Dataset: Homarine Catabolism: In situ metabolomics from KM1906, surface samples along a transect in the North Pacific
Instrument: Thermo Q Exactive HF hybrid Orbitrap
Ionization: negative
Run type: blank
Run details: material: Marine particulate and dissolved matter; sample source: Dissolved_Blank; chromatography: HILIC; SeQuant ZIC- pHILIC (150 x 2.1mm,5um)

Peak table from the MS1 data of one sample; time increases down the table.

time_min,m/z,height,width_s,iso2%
12.75,202.018,6.2e4,19,-
12.75,222.926,5.3e4,7,-
12.75,414.876,4.6e4,8,-
12.75,406.869,4.5e4,11,-
12.76,130.040,2.0e5,11,-
12.76,172.062,8.2e4,7,-
12.76,144.056,7.5e4,7,-
12.76,173.046,6.1e4,7,-
12.76,133.040,4.3e4,7,-
12.78,184.967,8.3e4,44,-
12.78,256.237,6.4e4,41,-
12.78,61.037,6.3e4,14,-
12.80,68.013,2.3e5,6,-
12.80,148.051,1.9e5,10,-
12.80,81.045,1.6e5,10,-
12.80,111.055,1.0e5,14,-
12.80,96.008,5.4e4,13,-
12.81,294.904,1.5e5,62,-
12.81,114.019,9.3e4,28,-
12.81,61.036,8.4e4,42,-
12.81,143.071,6.1e4,10,-
12.83,87.008,5.3e4,21,-
12.83,157.086,5.1e4,10,-
12.83,514.835,4.1e4,9,-
12.84,149.046,5.2e4,11,-
12.86,136.051,2.5e5,12,-
12.86,212.241,8.3e4,9,-
12.86,108.019,8.2e4,10,-
12.86,328.879,7.2e4,58,-
12.86,380.863,4.9e4,9,-
12.89,144.975,1.5e5,55,-
12.89,103.003,1.0e5,14,-
12.91,351.042,5.9e4,11,-
12.92,293.892,7.8e4,28,-
12.92,165.040,6.3e4,4,-
12.94,195.939,9.1e4,38,-
12.95,227.048,9.4e4,34,-
12.95,125.035,6.3e4,13,-
12.97,322.886,8.8e4,44,-
12.98,249.970,6.0e4,16,-
12.98,222.926,5.8e4,11,-
12.98,354.866,5.6e4,10,-
13.00,406.869,5.2e4,10,-
13.00,156.951,4.9e4,5,-
13.03,212.132,1.3e5,73,-
13.03,180.958,8.0e4,24,-
13.03,244.906,6.4e4,9,-
13.03,146.097,5.6e4,51,-
13.05,228.981,8.7e4,13,-
13.05,117.018,8.0e4,28,-
13.06,105.045,2.5e5,4,-
13.06,120.056,2.0e5,13,-
13.06,90.009,1.1e5,12,-
13.06,178.962,5.8e4,18,-
13.08,74.993,6.1e4,35,-
13.08,108.019,6.1e4,9,-
13.08,200.944,5.1e4,5,-
13.08,257.925,5.1e4,7,-
13.09,133.013,2.9e5,22,-
13.09,111.019,9.9e4,12,-
13.09,125.035,8.3e4,7,-
13.09,99.019,7.7e4,11,-
13.09,114.019,7.3e4,55,-
13.09,335.902,5.2e4,6,-
13.11,135.035,6.3e4,57,-
13.13,166.957,1.9e5,160,-
13.13,212.019,1.0e5,17,-
13.13,134.072,4.7e4,8,-
13.14,99.044,6.0e4,6,-
13.16,100.039,5.1e4,14,-
13.17,118.040,1.8e5,4,-
13.17,107.043,1.3e5,13,-
13.17,189.078,1.3e5,11,-
13.17,121.040,9.5e4,15,-
13.17,198.078,8.6e4,11,-
13.17,202.073,6.6e4,14,-
13.17,144.056,5.8e4,19,-
13.17,177.078,5.4e4,10,-
13.19,212.016,1.0e5,12,-
13.19,200.945,5.6e4,12,-
13.19,169.123,4.5e4,7,-
13.19,112.998,4.3e4,7,-
13.20,498.832,6.5e4,12,-
13.20,358.860,3.9e4,8,-
13.24,222.926,4.9e4,8,-
13.24,82.960,4.7e4,7,-
13.27,61.017,3.0e5,9,-
13.27,337.898,5.6e4,19,-
13.27,351.041,5.6e4,11,-
13.31,215.002,7.3e4,12,-
13.33,133.051,1.6e5,21,-
13.33,146.072,1.2e5,10,-
13.33,121.040,9.7e4,11,-
13.33,436.858,8.4e4,70,-
13.35,420.855,8.4e4,67,-
13.35,280.903,6.3e4,25,-
13.36,177.078,9.2e4,9,-
13.36,123.813,4.0e4,12,-
13.38,163.062,2.9e5,5,-
13.38,120.056,2.8e5,9,-
13.38,136.051,2.7e5,8,-
13.38,105.045,2.7e5,8,-
13.38,122.035,2.6e5,5,-
13.38,134.035,2.5e5,9,-
13.38,130.040,2.2e5,9,-
13.38,110.035,2.1e5,8,-
13.38,82.029,2.1e5,7,-
13.38,159.067,2.0e5,9,-
13.38,175.062,2.0e5,5,-
13.38,123.055,1.9e5,11,-
13.38,82.040,1.7e5,6,-
13.38,107.024,1.6e5,9,-
13.38,162.067,1.5e5,13,-
13.38,90.009,1.5e5,6,-
13.38,95.024,1.4e5,26,-
13.38,186.078,1.4e5,10,-
13.38,111.055,1.3e5,6,-
13.38,149.046,1.2e5,9,-
13.38,137.035,1.2e5,16,-
13.38,189.078,1.2e5,8,-
13.38,173.083,1.1e5,13,-
13.38,93.017,1.0e5,19,-
13.38,116.024,9.4e4,6,-
13.38,173.046,9.1e4,8,-
13.38,335.902,7.9e4,17,-
13.38,414.876,7.1e4,59,-
13.39,121.051,1.8e5,12,-
13.39,150.066,1.7e5,9,-
13.39,157.051,1.5e5,11,-
13.39,138.066,1.3e5,7,-
13.39,93.008,1.3e5,9,-
13.39,143.071,5.5e4,11,-
13.39,293.176,5.1e4,9,-
13.41,124.051,1.4e5,8,-
13.41,99.019,1.1e5,15,-
13.41,97.040,1.1e5,8,-
13.41,125.035,1.1e5,17,-
13.41,187.062,9.6e4,9,-
13.41,172.062,9.0e4,8,-
13.41,67.029,8.8e4,7,-
13.41,69.008,8.4e4,7,-
13.41,166.061,5.4e4,8,-
13.41,94.029,4.3e4,12,-
13.41,272.883,4.1e4,7,-
13.41,123.768,3.8e4,6,-
13.42,87.008,9.8e4,30,-
13.42,99.044,5.8e4,10,-
13.42,112.998,5.7e4,20,-
13.44,198.968,9.5e4,19,-
13.44,256.915,6.3e4,18,-
13.46,180.958,6.3e4,19,-
13.47,254.907,5.9e4,4,-
13.47,228.050,4.3e4,7,-
13.49,61.001,3.0e5,7,-
13.49,212.235,1.9e5,6,-
13.49,227.050,8.9e4,36,-
13.50,115.003,7.5e4,19,-
13.50,158.016,4.9e4,17,-
13.52,336.899,2.2e5,100,-
13.52,244.906,6.2e4,24,-
13.54,212.015,1.0e5,13,-
13.54,257.925,8.0e4,6,-
13.54,111.019,6.5e4,7,-
13.54,96.008,5.7e4,23,-
13.54,498.833,5.7e4,17,-
13.54,183.102,4.5e4,5,-
13.55,74.992,5.7e4,12,-
13.57,337.899,6.6e4,12,-
13.58,212.019,1.2e5,34,-
13.58,122.034,4.7e4,5,-
13.58,215.083,4.7e4,10,-
13.60,122.967,2.8e5,82,-
13.60,398.873,1.1e5,79,-
13.61,280.903,6.1e4,9,-
13.63,138.066,6.1e4,7,-
13.63,123.811,5.7e4,13,-
13.63,165.040,4.1e4,10,-
13.65,71.013,9.5e4,41,-
13.65,137.035,5.4e4,10,-
13.65,143.071,5.1e4,13,-
13.65,160.051,4.1e4,4,-
13.66,162.067,9.7e4,9,-
13.66,125.035,6.9e4,4,-
13.66,94.029,5.0e4,7,-
13.68,380.863,7.9e4,29,-
13.68,78.958,4.8e4,8,-
13.70,276.932,1.3e5,47,-
13.70,123.742,3.8e4,5,-
13.71,169.086,6.5e4,11,-
13.71,140.977,5.1e4,10,-
13.73,458.840,9.5e4,33,-
13.74,129.030,4.4e4,9,-
13.76,215.082,5.2e4,6,-
13.77,121.043,7.0e4,16,-
13.77,96.008,4.2e4,6,-
13.80,227.052,9.3e4,32,-
13.80,220.936,5.6e4,28,-
13.80,84.019,4.4e4,6,-
13.82,150.937,5.6e4,14,-
13.84,136.051,2.8e5,5,-
13.84,131.035,2.7e5,4,-
13.84,121.051,2.5e5,6,-
13.84,130.040,2.5e5,6,-
13.84,105.045,2.4e5,4,-
13.84,134.035,2.4e5,4,-
13.84,148.051,2.3e5,6,-
13.84,133.051,2.2e5,4,-
13.84,163.062,2.1e5,5,-
13.84,157.051,1.8e5,6,-
13.84,175.062,1.8e5,7,-
13.84,186.078,1.5e5,11,-
13.84,147.067,1.4e5,8,-
13.84,90.009,1.3e5,9,-
13.84,144.056,1.2e5,11,-
13.84,189.078,1.2e5,11,-
13.84,95.024,1.1e5,9,-
13.84,149.046,1.1e5,6,-
13.84,256.236,7.3e4,55,-
13.84,119.024,6.6e4,8,-
13.84,111.019,5.8e4,14,-
13.85,122.035,2.0e5,5,-
13.85,375.953,1.9e5,16,-
13.85,149.008,1.8e5,25,-
13.85,162.067,1.3e5,49,-
13.85,156.996,1.1e5,17,-
13.85,108.019,1.0e5,7,-
13.85,116.024,8.9e4,10,-
13.85,368.925,7.2e4,17,-
13.85,100.490,7.1e4,15,-
13.85,123.743,4.5e4,4,-
13.87,202.990,2.1e5,15,-
13.87,171.983,1.1e5,13,-
13.87,424.962,1.1e5,13,-
13.87,135.035,5.2e4,10,-
13.88,454.926,5.8e4,12,-
13.90,155.988,2.7e5,16,-
13.90,79.956,9.2e4,18,-
13.90,95.013,5.6e4,11,-
13.92,328.933,1.7e5,16,-
13.92,222.007,7.0e4,10,-
13.92,199.170,6.6e4,9,-
13.93,376.948,1.3e5,16,-
13.95,93.019,9.4e4,7,-
13.95,201.985,9.2e4,20,-
13.95,220.976,8.8e4,13,-
13.95,112.998,8.4e4,23,-
13.95,99.044,7.5e4,28,-
13.95,396.934,6.9e4,14,-
13.95,146.024,5.9e4,12,-
13.95,159.011,4.7e4,11,-
13.96,212.018,1.3e5,42,-
13.98,123.834,5.2e4,8,-
13.98,113.023,5.2e4,8,-
13.99,92.049,2.2e5,104,-
13.99,227.058,1.7e5,10,-
13.99,165.019,7.3e4,22,-
14.01,358.881,1.7e5,95,-
14.01,61.036,8.9e4,11,-
14.01,96.008,7.5e4,22,-
14.02,298.914,2.1e5,67,-
14.02,458.840,8.1e4,15,-
14.02,95.975,7.7e4,24,-
14.02,158.016,6.4e4,5,-
14.02,115.003,6.2e4,4,-
14.02,414.876,5.5e4,9,-
14.02,88.003,5.2e4,14,-
14.04,211.913,3.0e5,7,-
14.04,212.240,1.3e5,13,-
14.04,257.925,6.2e4,25,-
14.06,320.896,1.3e5,64,-
14.06,174.961,7.3e4,6,-
14.06,146.097,5.1e4,19,-
14.07,134.972,2.0e5,20,-
14.07,204.496,1.1e5,21,-
14.07,234.921,7.4e4,21,-
14.07,204.913,7.2e4,9,-
14.09,280.903,6.0e4,23,-
14.10,258.921,2.3e5,92,-
14.10,335.902,7.3e4,9,-
14.12,199.170,8.0e4,18,-
14.12,144.056,7.1e4,13,-
14.12,121.043,6.8e4,10,-
14.12,272.884,6.0e4,8,-
14.13,68.013,2.8e5,11,-
14.13,136.051,2.5e5,12,-
14.13,82.029,2.1e5,12,-
14.13,81.045,1.7e5,17,-
14.13,86.024,1.7e5,16,-
14.13,122.035,1.5e5,17,-
14.13,95.024,1.3e5,14,-
14.13,198.954,1.3e5,23,-
14.13,71.013,6.7e4,26,-
14.15,96.969,1.2e5,22,-
14.15,113.035,7.2e4,8,-
14.17,288.950,2.5e5,13,-
14.17,117.018,8.0e4,22,-
14.18,160.051,8.5e4,14,-
14.18,125.035,8.4e4,8,-
14.18,119.024,6.8e4,9,-
14.18,96.056,6.5e4,12,-
14.20,210.972,1.3e5,12,-
14.20,108.019,1.2e5,15,-
14.20,100.039,6.1e4,14,-
14.20,256.236,5.5e4,4,-
14.20,107.037,4.6e4,8,-
14.21,262.954,2.9e5,9,-
14.21,95.951,5.3e4,4,-
14.23,236.912,1.8e5,11,-
14.23,340.931,1.3e5,9,-
14.23,138.066,1.1e5,14,-
14.23,99.019,1.1e5,22,-
14.23,274.897,9.3e4,11,-
14.23,114.019,8.9e4,33,-
14.23,366.927,8.7e4,13,-
14.23,258.894,8.0e4,11,-
14.23,84.019,7.6e4,10,-
14.23,198.078,7.5e4,8,-
14.23,67.029,6.4e4,11,-
14.23,94.029,5.8e4,10,-
14.23,108.056,5.1e4,13,-
14.23,195.906,4.9e4,10,-
14.23,123.741,4.6e4,11,-
14.24,148.051,2.6e5,12,-
14.24,131.035,2.2e5,8,-
14.24,163.062,2.1e5,14,-
14.24,105.045,2.0e5,12,-
14.24,171.067,1.9e5,4,-
14.24,130.040,1.9e5,19,-
14.24,118.040,1.8e5,5,-
14.24,159.067,1.7e5,6,-
14.24,133.051,1.7e5,6,-
14.24,121.040,1.3e5,20,-
14.24,222.007,1.1e5,6,-
14.24,189.078,1.1e5,14,-
14.24,88.003,8.7e4,42,-
14.24,287.954,8.5e4,8,-
14.24,133.040,6.6e4,12,-
14.24,146.035,5.7e4,5,-
14.26,314.889,1.2e5,12,-
14.26,139.973,9.7e4,10,-
14.26,146.097,5.7e4,10,-
14.26,116.024,5.3e4,10,-
14.28,224.906,1.5e5,15,-
14.28,212.133,1.2e5,39,-
14.28,121.043,7.4e4,20,-
14.28,374.856,5.3e4,6,-
14.29,192.910,9.0e4,7,-
14.29,61.036,8.0e4,18,-
14.29,335.902,7.0e4,7,-
14.29,115.003,6.1e4,14,-
14.31,260.874,2.8e5,14,-
14.31,140.966,1.2e5,15,-
14.32,256.237,9.2e4,44,-
14.32,380.823,8.1e4,18,-
14.32,254.912,7.3e4,7,-
14.34,97.958,2.9e5,7,-
14.34,227.052,1.1e5,23,-
14.34,478.791,6.4e4,8,-
14.35,218.905,2.3e5,17,-
14.35,65.013,2.3e5,7,-
14.35,157.051,2.1e5,14,-
14.35,122.035,2.1e5,13,-
14.35,175.062,1.7e5,20,-
14.35,66.009,1.5e5,24,-
14.35,93.008,1.5e5,13,-
14.35,452.877,1.3e5,21,-
14.35,138.066,1.3e5,10,-
14.35,89.023,1.0e5,21,-
14.35,97.963,9.9e4,18,-
14.35,143.071,5.8e4,32,-
14.35,206.163,5.5e4,6,-
14.37,212.235,2.9e5,6,-
14.37,96.909,2.5e5,8,-
14.37,97.009,1.9e5,8,-
14.37,358.841,1.5e5,21,-
14.37,165.019,7.4e4,81,-
14.37,135.035,5.8e4,18,-
14.37,180.942,5.2e4,16,-
14.38,374.899,2.1e5,17,-
14.38,612.828,9.3e4,10,-
14.38,97.010,8.9e4,6,-
14.38,96.941,8.7e4,15,-
14.40,456.808,2.0e5,14,-
14.40,177.078,1.1e5,9,-
14.40,330.842,8.7e4,13,-
14.40,61.036,7.9e4,23,-
14.40,87.008,7.0e4,60,-
14.40,134.071,5.1e4,11,-
14.42,114.994,1.1e5,12,-
14.42,356.889,1.1e5,19,-
14.42,232.883,8.0e4,14,-
14.42,156.926,5.9e4,7,-
14.43,79.956,2.7e5,17,-
14.43,111.019,8.4e4,100,-
14.43,374.912,6.3e4,6,-
14.45,195.927,2.1e5,11,-
14.45,196.931,2.0e5,12,-
14.45,218.944,1.8e5,17,-
14.45,176.916,1.7e5,5,-
14.45,176.933,1.4e5,8,-
